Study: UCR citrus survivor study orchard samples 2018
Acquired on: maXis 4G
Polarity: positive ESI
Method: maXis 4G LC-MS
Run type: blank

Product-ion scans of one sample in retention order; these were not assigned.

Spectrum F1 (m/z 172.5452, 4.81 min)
strong (>30%): 150.0151 161.0364 132.0055 170.0368 134.0228 113.9626 137.0733
medium (5-30%): 145.0059 155.1033 104.0079 137.0281

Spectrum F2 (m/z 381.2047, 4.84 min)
strong (>30%): 313.1450 371.1015
medium (5-30%): 257.0793 379.2089 271.0963 275.0778 277.0905 171.0458 245.0748 156.0933 204.1378 122.0683 124.0316 164.0218 283.0764 211.0835 234.0518 222.0327 120.0437 123.1194 314.1493 358.0994 193.0496 306.1518 361.0583 364.0537 244.0741 123.0552

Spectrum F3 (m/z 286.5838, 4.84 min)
strong (>30%): 229.0861 248.0576 266.0741
medium (5-30%): 257.0671 230.0814 275.0775 207.1012 249.0297 258.0693 83.0484 253.8554 81.0713 237.0605 245.0098 223.1680 227.0938 253.0834 258.0487 238.0481 271.0191 214.0596 155.0812 253.0338 202.0613 273.0636 184.8835 83.0877 173.0977

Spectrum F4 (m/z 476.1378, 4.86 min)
strong (>30%): 251.0687
medium (5-30%): 229.0904 252.0748 269.0780 175.0390 266.0635 371.0945
weak (<5%): 229.0518 231.0917 257.0693 380.0693 246.0589 81.0344 282.0460 146.9955 199.0477 81.0697 188.0505 244.0858 371.7822 461.2097 365.1048 173.0547 442.0596 255.1367 230.0899 270.0847 286.1133

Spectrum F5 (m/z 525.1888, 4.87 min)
strong (>30%): 265.0863 267.1014
medium (5-30%): 281.0790 203.1827 268.1037 231.1092 265.0551 387.1176 220.2245 276.0914 386.1092 173.0967 196.1004 239.0919 229.0342 377.0996 250.8527 381.1113 418.0538 241.0968 177.0448 259.0903 507.4967 159.0382 162.9174 285.0431 411.1407 481.0223

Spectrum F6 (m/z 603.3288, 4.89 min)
strong (>30%): 345.2433 349.1417
medium (5-30%): 125.0553 243.1760 346.2462 81.0309 183.1028 281.0719 350.1457 386.1174 244.1811 259.0968 299.0875 502.0758
weak (<5%): 95.0850 327.1678 163.1449 248.0582 456.9884 361.2529 107.0852 377.2789 369.1137 601.3224 395.1102 490.2169 498.1805 347.2346

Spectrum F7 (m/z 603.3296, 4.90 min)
strong (>30%): 345.2403 349.1410 243.1725 281.0807 81.0304
medium (5-30%): 125.0576 346.2426 350.1440 282.0845 343.2265
weak (<5%): 183.0961 203.1824 229.0895 244.1754 175.0393 299.0894 137.0620 379.0634 327.1524 286.0583 400.9266 148.1238 491.1376 579.1129 386.1115 243.1382 81.0736 107.0856

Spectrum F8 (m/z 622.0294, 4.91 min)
strong (>30%): 622.0323
medium (5-30%): 540.0206 397.6746 365.1108
weak (<5%): 349.9646 401.1160 289.0245 558.0134 337.1844 396.1995 131.0028 243.0636 419.1534 267.9390 395.9562 164.1567 186.0459 293.1348 396.1407 208.0670 248.0467 284.0561 321.1525 321.2061 352.9557 150.0185 296.1611 348.0481

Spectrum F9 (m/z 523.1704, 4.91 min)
strong (>30%): 265.0848 267.0964 281.0817
medium (5-30%): 371.1003 282.0852 498.4902 215.0647 266.0872 293.1383 231.0939 297.0560 387.1051 272.0743 198.0612 276.0699 389.0217 132.9877 209.0701 222.9175 275.0741 371.8485 263.1707 269.1174 386.0868 451.4993 267.0505 480.5090 401.0920

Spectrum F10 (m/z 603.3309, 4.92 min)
strong (>30%): 349.1414 345.2401 243.1738 81.0315 346.2437
medium (5-30%): 125.0582 244.1786 350.1458 281.0825 133.1038 229.0874 353.0409 282.0833 327.1599 267.0383 272.0658
weak (<5%): 491.1513 303.0069 143.0665 419.0639 544.8979 580.1146 249.0713 477.5622 261.1881 367.0458 134.9996 118.0035

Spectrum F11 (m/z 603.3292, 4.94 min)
strong (>30%): 345.2411 349.1431 243.1744
medium (5-30%): 81.0317 346.2467 125.0579 281.0792 244.1774 343.2253
weak (<5%): 183.1051 386.1084 350.1421 126.0616 261.1820 145.0008 441.6651 379.0694 299.0880 327.1643 527.1079 150.0582 396.1104 229.0866 403.1112 537.6140 460.9638 163.1470 566.0670

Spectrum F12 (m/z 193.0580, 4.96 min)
strong (>30%): 170.0419 161.0395 135.0425 173.0494 171.0473
medium (5-30%): 191.0367 118.0210 131.0450 143.0232 178.0582 136.0495 152.0290 179.0435 107.0130 184.9330 190.0313 147.0446 170.9733 126.9803 169.0638 137.0959 106.0279 185.0582

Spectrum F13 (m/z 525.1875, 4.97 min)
strong (>30%): 265.0853 267.0987 281.0826 266.0925 268.1082
medium (5-30%): 411.1363 371.1014 280.1299 285.1071 303.0547 107.0855 265.1468 466.5015 177.0489 197.0503 498.9794 369.0962 387.1188 213.9988 248.0480 282.0836 299.0964 506.6562 306.0970 311.0771 291.1561 296.1297 178.0521

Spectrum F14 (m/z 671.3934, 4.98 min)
strong (>30%): 349.1405 345.2369
medium (5-30%): 346.2417 350.1407 125.0583 163.1515 243.1725 295.1577 346.1978 237.0981 107.0837 244.1727 426.1379 198.0638 342.1303 245.1816
weak (<5%): 130.9719 331.1414 243.1055 467.9702 314.9980 386.1144 214.9749 254.1663 411.0836 221.1938 243.0630 343.2220

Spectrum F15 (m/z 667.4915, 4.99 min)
strong (>30%): 345.2390 349.1391
medium (5-30%): 346.2372 243.1712 81.0301 149.1295 125.0573 203.1807 343.2343 251.0718 343.1702 609.2022 299.0185
weak (<5%): 196.9818 437.1157 326.3863 437.9625 143.0726 162.9656 277.0546 350.0082 477.1900 272.0597 504.1535 93.0684 484.6579 512.0506 622.0234

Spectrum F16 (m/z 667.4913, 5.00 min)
strong (>30%): 345.2376 349.1383
medium (5-30%): 346.2426 243.1775 350.1424 125.0546 90.9767 133.1004 401.1294 361.0639 426.1335 528.0719 227.1459 644.5783 369.0861 277.0788 328.7920 254.0190 325.0200 339.9783 347.0502 187.9677 595.1918 321.0183 519.1426
weak (<5%): 81.0314 119.0862 117.0722

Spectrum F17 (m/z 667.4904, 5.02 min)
strong (>30%): 345.2402 243.1718 349.1348
medium (5-30%): 125.0561 81.0314 346.2395 435.1399 495.2332 423.1710 401.1183 137.0605 417.1351 304.1173 314.0280 259.0987 645.8687
weak (<5%): 311.1269 644.1255 177.0431 281.0795 211.0952 344.1353 190.0399 500.8889 243.0555 569.0563 419.1376 181.0154

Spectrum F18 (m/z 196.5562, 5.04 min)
strong (>30%): 170.0430 161.0362 152.0345 179.0454
medium (5-30%): 143.0245 134.0215 193.0578 161.1912 133.0412 153.0714 106.0251 182.0466 171.0979 173.0432 120.0279 125.0251 117.0111 115.9568 147.0412 144.9939 167.0352 157.0630 175.0418 167.0860 193.0139 147.1454 147.1659 156.9948

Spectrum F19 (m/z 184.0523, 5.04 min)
strong (>30%): 161.0333 170.0395 159.9727 169.0514 97.9696
medium (5-30%): 181.9671 173.0459 113.9853 100.9472 161.1033 141.9583 152.0320 175.0356 89.9624 137.9672 114.9668 163.1006 182.0531 178.0541 123.0440 125.9610 143.0260 143.9926 129.0669 88.0056 155.9762 157.0636 90.9488

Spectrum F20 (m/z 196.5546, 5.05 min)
strong (>30%): 161.0359 170.0408 143.0268 152.0325 193.0592
medium (5-30%): 179.0481 182.0551 134.0204 124.0380 173.0473 171.0466 184.0560 165.0709 155.0405 177.1303 185.0455 143.9718 148.0435 177.9552 194.0642 167.0357
weak (<5%): 152.1839 163.0394 175.8913 195.0487 96.9952 108.0014 183.0523

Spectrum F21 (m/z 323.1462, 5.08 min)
strong (>30%): 281.0786
medium (5-30%): 282.0849 323.1430 283.0924 299.0815 241.0432 213.0583 271.1017 297.1118 255.0621 183.0814 229.0882 243.0664 259.0942
weak (<5%): 171.0442 149.0265 203.1810 257.0916 197.0930 123.0435 181.1017 229.0478 227.0660 261.1367 281.0082 301.0934 317.0332 81.0689

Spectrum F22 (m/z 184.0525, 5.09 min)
strong (>30%): 170.0441 134.0190 182.0508
medium (5-30%): 152.0402 177.9676 173.0439 143.0242 161.0401 97.9682 159.9711 184.0538 162.9146 178.0669 137.0999 169.9402 179.0461 84.9602 90.0489 123.0794 178.9743 115.0322 148.9625 141.9622 107.9524 175.0511 179.1157 124.0865 116.9691

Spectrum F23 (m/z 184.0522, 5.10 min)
strong (>30%): 170.0425 161.0359 178.0569 143.0251 141.9624 173.0441 152.0319 182.0559
medium (5-30%): 179.0482 97.9717 159.9709 129.0772 113.9647 141.0314 173.1048 84.9590 143.0894 115.9600 166.0504 127.0621 151.0391 162.0059 161.0608 109.0639 153.0694 180.0832 138.0311 139.0475

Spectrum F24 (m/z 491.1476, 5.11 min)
strong (>30%): 265.0828 260.1010 229.0826 259.0977 281.0744 267.0931
medium (5-30%): 251.0638 266.0940 386.1096 243.1000 476.1861 247.1146 244.1091 261.1840 359.0761 231.0868 372.0006 190.0543 358.0626 233.1124 245.1161 188.0428 282.0252 134.0134 362.0961 398.1247 229.0424 185.0621

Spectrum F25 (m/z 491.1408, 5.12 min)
strong (>30%): 265.0822 260.1005 386.1087 267.0989 259.0994 251.0716
medium (5-30%): 252.0721 281.0731 229.0859 387.1137 386.8190 261.0992 285.0406 290.0766 298.1210 380.1205 193.0411 235.1397 272.0656 263.0739 166.9757 257.0641 118.0392 175.9791 230.0948 253.0945 474.0289 137.0583

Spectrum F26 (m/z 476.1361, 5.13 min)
strong (>30%): 251.0695
medium (5-30%): 229.0874 269.0794 252.0744 270.0773
weak (<5%): 230.0930 372.1051 237.1394 190.0551 245.1109 471.1089 131.0016 187.0442 183.0774 189.0546 409.0159 247.0238 204.1817 348.0448 211.0699 272.0518 278.9057 213.0425 285.0450 207.0362 351.0324 371.1125 257.0933

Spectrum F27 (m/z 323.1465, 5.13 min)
strong (>30%): 281.0783
medium (5-30%): 323.1513 282.0814 239.0723 299.0894 272.0732 255.0666 297.1121 229.0883 211.0757 290.0813 300.0953 241.0500 187.0341 243.0661
weak (<5%): 160.8950 161.1313 213.0529 245.0486 177.0896 239.0492 257.0441 151.1170 263.0627 313.0730 171.0747 189.0408 185.0576

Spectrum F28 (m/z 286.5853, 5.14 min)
strong (>30%): 229.0852 275.0755 266.0685 257.0704
medium (5-30%): 259.0994 211.0774 285.0356 208.0550 267.1973 156.0582 220.9379 242.0816 169.0185 90.9740 252.1112 138.9181 248.0478 270.2439 84.9593 265.0154 149.0190 274.1202 159.1355 161.8010 210.7552 123.0562 192.9586 199.9407

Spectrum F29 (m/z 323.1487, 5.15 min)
strong (>30%): 281.0789
medium (5-30%): 299.0924 323.1518 282.0818 241.0534
weak (<5%): 300.1049 213.0541 297.1195 239.0737 301.0855 154.0818 253.0973 283.0784 302.1344 118.9803 304.1518 211.0698 285.1212 316.1784 189.0385 215.0762 290.0802 161.0470 199.2365 249.1497 284.1032 268.0456 305.1666

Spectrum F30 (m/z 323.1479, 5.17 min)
strong (>30%): 281.0787
medium (5-30%): 282.0835 299.0880 271.0935 297.1140 259.0939 300.0938 290.0786 255.0686 282.0492 155.0879 213.0545 253.0890 272.0711 291.0608 294.0848 241.0441
weak (<5%): 248.8991 280.1054 283.0853 229.0848 239.0648 292.0786 209.0535 302.0912 81.0684 228.9293 119.0157

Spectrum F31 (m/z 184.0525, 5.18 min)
strong (>30%): 152.0297 170.0417 161.0276 182.0495 179.0479 159.9673 155.0898
medium (5-30%): 108.9638 139.0514 141.9594 178.0592 129.0233 99.9502 119.0284 140.0467 169.0610 131.9762 134.0137 77.0378 124.0837 160.9709 122.9770 97.9729 143.0240 123.1150 160.0325

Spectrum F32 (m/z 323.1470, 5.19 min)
strong (>30%): 281.0798
medium (5-30%): 211.0763 213.0527 241.0458 299.0866 323.1443 239.0702 282.0769 183.0781 253.0853 272.0702 290.0848 300.0892 295.3678 282.0270 285.1150 288.9840 117.0735 201.0648 254.0624 153.0689 227.0756 80.9487 281.2640 289.0964 273.1039 306.1078 165.0660

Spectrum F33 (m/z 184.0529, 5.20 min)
strong (>30%): 170.0406 141.9573 159.9702 152.0334 161.0388 179.0453 182.0511 97.9690
medium (5-30%): 184.0519 165.0734 150.0163 99.9493 162.0087 137.0227 113.9663 129.0623 154.0258 177.9800 96.9380 169.0547 163.0228 150.9568 176.9942 143.0255 84.9595 123.0778 125.0606 142.9661

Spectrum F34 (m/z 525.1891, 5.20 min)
strong (>30%): 265.0830 281.0795 267.0980 296.2538
medium (5-30%): 229.0747 297.0567 266.0874 411.1324 299.0845 325.8990 195.0553 297.2496 315.9755 285.0613 393.1382 279.0951 231.0889 80.9469 471.0304 83.0214 101.0612 193.9260 268.0967 251.1432 418.7150 187.1418 271.1129 175.0400

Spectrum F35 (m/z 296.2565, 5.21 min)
strong (>30%): 296.2592
medium (5-30%): 229.0865 274.0520 159.0470 231.0997 185.0631 195.0997 207.1001 256.0692 141.0902 121.0977 282.0927 209.0054 134.0189 239.1680 145.0997 176.0805 223.0030 257.2484 259.1005 96.0886 250.9350 219.8938 175.0356 285.0371 286.0128 186.9507 213.0574

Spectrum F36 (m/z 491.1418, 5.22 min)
strong (>30%): 265.0810 259.0939 260.1026 386.1171 251.0686 230.0899
medium (5-30%): 229.0844 155.0877 266.0808 323.1580 179.0766 265.0266 267.0953 252.0729 243.1037 251.0191 97.0650 261.1196 488.1721 275.0842 212.9350 265.1943 365.0769 377.0963 87.8889 286.9695 393.9051 443.1106

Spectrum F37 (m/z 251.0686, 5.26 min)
strong (>30%): 251.0699
medium (5-30%): 234.1090 201.0649 198.9739 169.0527 243.8955 196.0726 119.0003
weak (<5%): 132.9834 223.0830 127.0769 237.0541 93.0690 121.1023 191.1040 171.0285 209.1151 234.1638 235.1214 82.9446 211.0370

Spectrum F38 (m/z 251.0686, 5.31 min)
strong (>30%): 251.0717
medium (5-30%): 241.0549 99.9882 123.0491 129.0687 217.1508 217.1797 164.9853 227.9693
weak (<5%): 131.0015 134.0316 189.1302 206.0376 202.0608

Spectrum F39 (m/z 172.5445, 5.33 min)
strong (>30%): 150.0155
medium (5-30%): 88.0138 115.0358 128.9869 149.9936 143.0177 170.0410 132.0036 154.9792 131.0484 104.0099
weak (<5%): 155.9730

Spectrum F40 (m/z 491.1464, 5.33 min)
strong (>30%): 265.0836 259.0970 260.0992 386.1197 266.0957
medium (5-30%): 230.0566 267.1069 229.0867 252.0806 189.0971 166.0863 261.1859 426.8961 249.1449 188.9168 356.9557 230.0987 377.2513 99.9881 395.1179 486.1150 159.0446 130.9925 243.0207 263.1327 378.1079 202.1485 181.0447

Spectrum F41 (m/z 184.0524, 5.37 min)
strong (>30%): 170.0415 143.0239 182.0506 159.9685 161.0371 152.0301 175.0408 134.0183 157.0656
medium (5-30%): 141.9641 169.0496 179.0465 148.0253 84.9541 113.9652 156.9908 164.0341 171.0470 97.9694 127.0260 159.9352 178.0568 131.9772 166.0739 98.9682 128.9527 132.9763 181.2001

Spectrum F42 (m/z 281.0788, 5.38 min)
strong (>30%): 281.0799
weak (<5%): 125.0997 277.0891 279.1233 258.0925 210.0606 161.0358 165.0879 226.0967 121.1008 166.9646 164.0750 190.0601 195.0200 267.0263 158.0065 165.9545 272.0766 99.0796 129.0167 177.1273 209.0798 269.1043 255.0216 268.9469 247.2391 228.8425

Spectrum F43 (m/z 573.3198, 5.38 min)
strong (>30%): 345.2390 243.1729 349.1421
medium (5-30%): 346.2439 81.0304 125.0552 343.2259 251.1241 365.0504 380.0750 327.1639 480.4964 571.1172 331.0431 345.1149
weak (<5%): 444.1678 243.1281 491.2275 313.0576 251.0763 317.0627 345.3031 330.0710 341.0242 398.0705 346.0363 364.8906 116.0719

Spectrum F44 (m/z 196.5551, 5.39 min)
strong (>30%): 170.0402 161.0369 152.0310 179.0441
medium (5-30%): 193.0609 182.0495 143.0260 129.0084 170.0028 155.0893 160.9113 171.0043 177.0626 185.0451 142.0276 179.1147 193.0235 129.0722 166.0710 133.0391 175.0399 191.0565 128.0626 134.0169 143.0037 167.1374 194.0646 121.1049

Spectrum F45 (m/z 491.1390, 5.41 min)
strong (>30%): 265.0847 260.1004 259.0935 261.1870 261.1022 229.0903 251.0693 281.0742
medium (5-30%): 395.1190 386.1022 272.9489 188.0440 366.0865 220.9652 159.0425 267.0377 107.0862 189.0576 197.9763 268.0482 412.9923 427.0007 232.9613 326.0400 362.6968 377.3343 230.0936 261.1537

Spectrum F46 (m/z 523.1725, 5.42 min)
strong (>30%): 265.0795 267.0995 281.0820 507.5078 266.1017 257.0642 442.4849
medium (5-30%): 268.1012 369.0392 322.1116 264.9797 214.0573 97.9376 164.9117 194.9527 191.0738 193.0195 269.0085 296.0829 163.1453 498.4919 248.9199 267.0515 315.0969 397.0840 209.0804 389.1145 153.0671

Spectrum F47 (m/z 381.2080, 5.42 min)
strong (>30%): 313.1416
medium (5-30%): 271.0953 251.0706 371.1134 266.0801 362.0972 314.1475 181.0843 229.0893 215.0732 266.0998 257.0812 379.0663 229.0479 303.0618 245.0900 243.0708 359.0331 363.0998 117.0843 136.9920 303.0313 349.0787 156.0924 361.0532 127.0155 285.1442 325.1530

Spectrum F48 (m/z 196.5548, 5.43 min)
strong (>30%): 161.0365 152.0312 170.0406 182.0499
medium (5-30%): 193.0570 143.0258 179.0483 184.0517 191.0568 134.0201 133.0418 161.1508 152.0581 163.0331 141.0303 168.0516 173.0482 155.0476 148.0243 154.9759 175.0509 123.0400 106.0263 135.0225 158.0325 184.9394 115.0528 142.0459

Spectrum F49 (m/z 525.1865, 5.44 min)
strong (>30%): 265.0844 281.0774 267.1008
medium (5-30%): 299.0911 322.0981 460.1738 266.0858 412.3538 316.8626 201.0890 338.9187 269.0412 132.9881 141.0212 371.0983 373.9227 383.1098 295.1106 495.0539 124.9832 134.1055 285.1082 522.9207 121.0993 172.8939 420.1458 135.0052 378.0270

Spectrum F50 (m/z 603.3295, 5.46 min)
strong (>30%): 345.2411 349.1413
medium (5-30%): 243.1722 346.2445 281.0755 81.0298 350.1447 386.1125 280.1368 163.1501 183.1004 125.0593
weak (<5%): 229.0889 491.1644 327.1584 464.4661 344.2252 449.1203 261.1797 283.0171 380.0842 333.0152 278.2247 378.1062 579.5568 316.0850 243.0612 243.2042

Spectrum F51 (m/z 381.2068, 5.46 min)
strong (>30%): 313.1440
medium (5-30%): 271.0946 257.0729 379.1628 314.1515 257.0281 267.0832 256.0696 361.0620 350.9554 375.1901 245.0640 163.0026 301.0690 343.2620 297.1736 133.1032 243.0693 362.0895 243.1667 338.0842 127.0531 175.0387 229.0487 269.0728 318.0537 371.1017 197.0878
